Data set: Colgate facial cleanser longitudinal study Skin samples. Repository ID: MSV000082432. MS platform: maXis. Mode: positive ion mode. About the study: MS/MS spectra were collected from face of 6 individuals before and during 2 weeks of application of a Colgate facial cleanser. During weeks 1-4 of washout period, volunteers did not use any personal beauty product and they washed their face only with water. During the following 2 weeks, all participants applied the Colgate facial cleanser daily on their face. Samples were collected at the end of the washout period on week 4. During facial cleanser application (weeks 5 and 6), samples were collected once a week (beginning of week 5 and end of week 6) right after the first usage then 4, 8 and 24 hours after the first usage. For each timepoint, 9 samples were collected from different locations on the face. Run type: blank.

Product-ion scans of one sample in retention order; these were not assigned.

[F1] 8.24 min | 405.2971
95.083 156
109.099 124
149.054 140
202.168 108
216.175 162
239.116 97
255.175 122
259.159 77
282.913 106
299.128 160
357.193 95
386.042 101
402.187 65
403.192 86
405.302 999

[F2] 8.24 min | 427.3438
83.084 291
95.084 208
97.063 222
115.075 215
123.115 250
125.058 843
126.067 201
143.070 999
144.071 225
155.145 243
161.091 260
203.174 295
209.133 201
249.271 278
267.271 413
297.159 232
409.343 839
425.290 267

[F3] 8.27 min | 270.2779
127.110 117
163.149 142
195.145 102
253.219 83
255.137 115
270.276 999

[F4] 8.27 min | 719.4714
123.077 67
137.057 90
143.102 63
161.135 76
168.106 53
284.263 80
337.114 56
391.291 55
428.376 53
438.207 53
453.361 52
470.408 73
531.362 59
532.357 53
701.522 51
716.493 75
717.460 223
719.473 999

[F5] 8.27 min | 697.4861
109.099 160
171.103 196
227.127 650
228.135 217
232.134 168
245.139 226
247.165 195
322.294 145
397.228 182
401.234 202
413.227 137
415.235 999
435.355 135
509.391 594
679.479 608
680.481 245
694.457 191
695.467 135

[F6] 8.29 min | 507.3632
113.060 468
177.164 453
179.076 351
186.130 258
193.159 375
195.103 531
220.134 226
230.142 624
251.197 468
256.261 421
300.030 312
365.336 304
405.257 281
421.203 492
445.371 468
504.322 351
504.391 297
505.354 999

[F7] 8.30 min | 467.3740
95.049 153
125.062 185
167.071 163
185.067 147
211.139 227
227.036 172
282.237 153
309.157 175
324.228 172
327.070 179
347.274 80
407.247 134
409.211 128
465.053 118
465.230 150
465.266 156
465.378 147
467.379 999

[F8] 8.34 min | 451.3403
95.083 189
151.077 269
161.139 133
169.082 140
215.168 122
275.261 107
347.298 98
353.314 80
367.262 89
371.263 89
393.349 95
412.278 122
432.357 107
433.317 98
433.396 75
449.292 95
449.335 295
451.337 999

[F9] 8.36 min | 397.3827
85.102 221
97.099 176
123.082 239
139.150 332
161.129 232
175.144 211
179.181 228
191.066 176
201.174 207
215.173 245
225.083 176
287.267 228
315.311 214
323.225 180
377.294 214
395.118 190
395.370 235
397.377 999

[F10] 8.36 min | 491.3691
138.023 98
153.088 98
169.102 104
173.097 98
189.091 165
209.113 124
233.109 309
235.133 999
237.224 95
267.041 131
283.272 152
325.210 77
375.216 90
427.355 96
471.240 83
479.096 75
489.353 428
491.367 978

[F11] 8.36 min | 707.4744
165.093 120
169.121 147
175.134 269
207.098 157
207.133 124
233.175 242
280.180 157
283.268 145
344.105 143
366.140 125
395.314 133
407.304 120
505.273 156
578.244 120
651.324 156
705.455 329
705.509 177
707.471 999

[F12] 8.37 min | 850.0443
101.064 82
234.121 72
245.937 93
325.174 72
327.177 77
339.934 101
343.233 75
367.200 73
379.201 73
449.941 85
491.379 123
655.991 98
657.000 84
675.984 117
690.474 95
807.997 999
847.553 143
850.045 234

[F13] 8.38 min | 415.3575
99.083 53
119.081 96
158.102 76
159.121 68
163.110 57
173.125 65
189.130 98
209.119 57
217.155 69
218.197 50
275.193 68
295.144 80
306.237 74
318.276 52
323.264 47
413.228 71
413.255 65
415.352 999

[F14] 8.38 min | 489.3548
90.093 25
167.074 27
204.051 31
207.107 24
208.062 39
233.112 691
233.156 32
234.110 86
235.129 207
251.139 55
267.192 30
368.184 25
412.363 21
432.243 38
473.371 28
487.216 34
487.342 131
489.351 999

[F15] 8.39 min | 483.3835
99.042 150
101.058 145
111.052 167
113.057 363
163.114 137
171.102 177
174.132 137
175.109 426
193.122 426
197.085 238
209.115 127
211.132 999
278.179 129
355.168 132
480.358 134
481.348 167
481.413 312
483.385 905

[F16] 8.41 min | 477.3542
121.011 16
133.089 20
161.089 14
163.148 19
190.122 16
191.100 33
193.123 16
205.207 27
221.156 12
239.151 17
249.149 14
318.252 15
323.136 13
329.168 14
461.351 26
475.236 13
475.341 33
477.352 999

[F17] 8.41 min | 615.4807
143.113 357
173.137 350
201.082 276
217.145 296
239.232 249
261.147 434
317.165 350
319.222 276
359.243 733
360.249 360
409.338 350
427.351 821
455.374 999
597.476 864
598.473 737
613.300 286
613.408 383
613.448 276

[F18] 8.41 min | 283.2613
97.099 843
111.078 614
123.080 963
125.093 999
149.127 758
219.206 602
220.212 241
223.206 698
247.170 241
252.109 542
265.249 794
266.290 698

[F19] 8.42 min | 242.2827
241.103 36
241.233 80
242.153 89
242.282 999

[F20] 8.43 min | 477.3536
97.062 93
165.122 91
189.091 53
203.149 95
215.191 160
257.220 48
259.137 49
264.204 64
383.209 50
396.270 59
415.395 28
419.276 24
431.383 60
435.339 50
442.374 31
475.335 93
477.356 999

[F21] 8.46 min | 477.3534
163.108 128
184.068 126
184.140 100
198.115 126
207.099 120
215.200 134
219.110 89
219.133 130
249.068 140
249.105 91
276.196 95
311.181 108
362.185 140
474.325 162
474.394 118
475.329 87
475.360 158
477.354 999

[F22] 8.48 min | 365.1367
117.092 62
175.130 79
228.011 31
235.128 47
253.100 63
255.237 83
279.135 52
283.270 39
293.137 56
305.173 55
307.157 27
319.183 69
350.344 32
361.755 61
363.175 47
363.286 40
363.316 54
365.137 999

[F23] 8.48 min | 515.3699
113.062 135
118.130 137
121.103 108
151.076 144
165.065 137
193.120 201
210.104 108
231.124 103
233.109 395
234.114 93
235.134 175
241.216 135
251.121 93
261.143 414
286.239 112
513.371 198
513.407 122
515.364 999

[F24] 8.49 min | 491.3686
95.081 77
111.085 89
149.091 103
165.089 84
189.091 77
207.096 77
209.116 272
211.132 108
218.160 96
233.124 81
235.129 415
236.133 92
237.138 89
387.245 76
401.348 87
488.349 98
489.254 166
489.352 999

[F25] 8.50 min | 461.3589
111.115 57
127.110 48
165.088 53
171.138 125
179.072 64
179.175 49
205.118 201
206.124 46
269.136 55
291.220 61
315.237 54
323.328 55
364.283 64
435.365 49
440.401 61
443.400 107
459.266 57
461.357 999

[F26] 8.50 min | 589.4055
121.100 36
135.115 38
185.110 40
228.179 50
269.142 47
275.173 42
307.198 44
308.192 55
308.295 37
333.173 72
334.166 36
335.179 37
335.259 43
336.325 38
431.315 41
572.451 41
587.419 74
589.405 999

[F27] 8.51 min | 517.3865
89.058 73
165.090 57
180.100 54
187.111 62
207.136 71
233.114 223
235.153 57
241.104 54
255.121 54
261.144 589
261.220 55
263.125 70
289.184 58
319.178 64
441.368 65
457.376 62
515.361 282
517.386 999

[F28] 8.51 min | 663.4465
111.071 270
197.128 236
227.083 399
253.141 291
262.255 253
263.200 266
284.211 283
291.151 249
307.193 356
319.176 240
365.227 270
424.344 287
491.361 296
617.425 377
643.474 266
647.449 394
661.456 780
661.486 999

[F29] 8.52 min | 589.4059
121.094 59
165.126 133
187.144 58
229.157 58
233.113 61
271.081 64
291.155 91
307.190 96
308.192 74
331.190 79
332.144 74
333.167 226
334.163 65
427.233 61
552.311 65
586.393 77
587.384 152
589.406 999

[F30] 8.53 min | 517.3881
113.054 131
160.084 155
231.099 160
233.115 247
234.116 99
235.130 155
259.137 207
261.142 135
269.124 97
304.275 112
349.254 128
427.352 100
457.353 104
481.256 102
503.401 102
514.531 99
515.363 524
517.387 999
